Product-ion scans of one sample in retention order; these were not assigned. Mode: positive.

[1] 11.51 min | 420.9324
<x>90.9779 101.0624 147.9977 148.9804 162.9947 172.0945 173.0555 184.8850 197.0553 199.0358 201.0686 213.0074 226.9542 235.2071 240.0886 253.0820 254.1038 297.1274 326.2116 353.0959 377.2207 404.3499</x>
<i>17 16 15 100 21 25 16 14 13 14 15 21 23 14 14 13 16 17 16 13 14 15</i>

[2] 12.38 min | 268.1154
<x>48.0728 87.0439 88.0478 101.0583 101.0783 112.0737 117.9748 126.0945 127.0917 135.0029 163.1087 172.1019 173.0266 173.0982 182.1060 186.1127 186.2233 187.1127 198.9952 199.0721 207.1742 225.1516</x>
<i>13 73 10 100 16 10 11 11 11 12 11 16 13 11 10 39 10 11 10 12 12 11</i>

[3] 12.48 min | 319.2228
<x>152.9974 153.9823 167.0147 172.0959 183.0093 184.9794 186.0093 197.9720 201.0213 215.0340 215.9853 216.0175 227.9837 230.0024 231.0244 245.9960 248.0136 260.0110 260.9920 278.0208 290.0211 308.0316</x>
<i>7 7 7 8 6 6 15 5 7 13 10 9 17 10 5 35 20 64 10 86 72 100</i>

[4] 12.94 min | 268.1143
<x>87.0435 101.0587 102.0613 112.0761 123.1114 132.9843 154.9690 166.9100 172.0963 174.0968 183.1044 186.1123 196.8729 198.9953 200.1300 220.1746 222.1286 223.1277 225.1160 226.1587 266.1618 266.1815</x>
<i>23 100 12 23 9 10 10 10 27 11 9 33 10 9 13 10 9 10 10 11 12 16</i>

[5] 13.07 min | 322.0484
<x>172.0966 183.0054 186.0076 197.9741 201.0202 215.0346 215.9850 227.9841 228.9840 230.0021 230.9842 245.9959 248.0120 251.1264 260.0109 261.0143 278.0219 279.0232 290.0215 308.0324 309.0379 322.0482</x>
<i>12 5 6 6 5 18 8 12 6 18 9 39 17 7 75 7 85 5 70 100 12 43</i>

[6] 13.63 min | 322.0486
<x>153.9816 172.0962 183.0091 186.0078 197.9733 201.0161 215.0355 215.9864 227.9856 229.9996 230.9837 233.0441 245.9955 248.0117 260.0111 278.0222 279.0252 290.0217 308.0324 309.0359 310.0345 322.0491</x>
<i>8 17 5 11 5 8 17 6 17 18 7 5 38 12 84 83 8 65 100 8 5 45</i>

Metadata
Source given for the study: environmental samples
Instrument: maXis
Preparation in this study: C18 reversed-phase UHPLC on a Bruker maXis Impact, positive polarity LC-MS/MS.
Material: bacterial isolate
Setting: cave
Study: Cave Bacteria Metabolic Profiling
